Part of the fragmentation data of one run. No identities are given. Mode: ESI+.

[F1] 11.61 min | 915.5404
226.955 6
477.430 8
497.296 6
523.323 17
565.242 7
580.264 7
779.561 100
779.745 9
780.567 52
781.578 21
782.598 7
841.056 6
869.525 8
913.604 6

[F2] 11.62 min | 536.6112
270.319 13
274.815 9
284.342 10
296.967 8
354.890 7
364.276 9
438.784 10
492.553 9
504.318 8
533.350 11
533.458 8
534.349 11
534.594 15
536.611 100

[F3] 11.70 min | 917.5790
135.099 9
195.139 9
240.233 14
259.121 14
362.921 13
523.326 12
566.917 10
579.260 13
639.293 14
779.560 100
780.557 43
781.567 9
840.622 12
917.573 17

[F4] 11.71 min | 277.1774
46.004 6
116.067 8
163.117 6
167.007 7
223.864 6
233.200 6
238.777 7
253.926 12
275.108 6
275.171 9
277.177 100

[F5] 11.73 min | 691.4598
326.283 4
371.311 4
495.272 5
551.328 5
621.413 6
622.432 5
663.465 6
685.048 4
686.444 8
687.441 100
688.447 50
689.442 30
689.514 8
691.460 9

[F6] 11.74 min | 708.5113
439.206 31
440.206 5
495.266 100
496.270 45
497.270 5
551.326 68
552.330 22
553.334 8
607.391 25
608.392 13
663.451 77
664.460 44
665.456 5
708.512 75

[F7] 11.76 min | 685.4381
685.437 100

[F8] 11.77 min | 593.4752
129.077 9
154.993 9
158.963 9
228.233 10
262.255 9
313.274 14
326.301 9
339.292 13
351.244 9
415.427 10
538.586 9
591.385 14
591.491 29
593.474 100

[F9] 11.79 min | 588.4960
109.085 4
284.293 3
284.855 3
353.171 4
487.304 4
491.443 4
530.285 4
555.347 4
566.533 4
567.550 4
585.449 4
586.482 8
586.544 4
588.497 100

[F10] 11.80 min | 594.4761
135.118 32
150.133 28
225.260 30
226.957 49
252.874 27
282.310 31
311.270 27
313.272 73
339.288 62
464.521 29
577.525 53
591.394 26
592.358 59
594.478 100

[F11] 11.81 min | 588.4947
114.097 5
385.887 5
487.890 5
520.787 6
521.350 5
554.884 5
555.888 6
557.964 6
573.491 6
573.542 10
585.365 6
585.886 6
586.466 11
588.496 100

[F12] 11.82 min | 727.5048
685.436 100
686.440 51
687.445 12

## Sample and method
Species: Cyanobacteria
Mass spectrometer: maXis
Preparation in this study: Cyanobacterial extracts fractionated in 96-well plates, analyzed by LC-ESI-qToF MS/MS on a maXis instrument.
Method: LC-ESI-qToF MS/MS, maXis
Dataset: Cyanobacteria
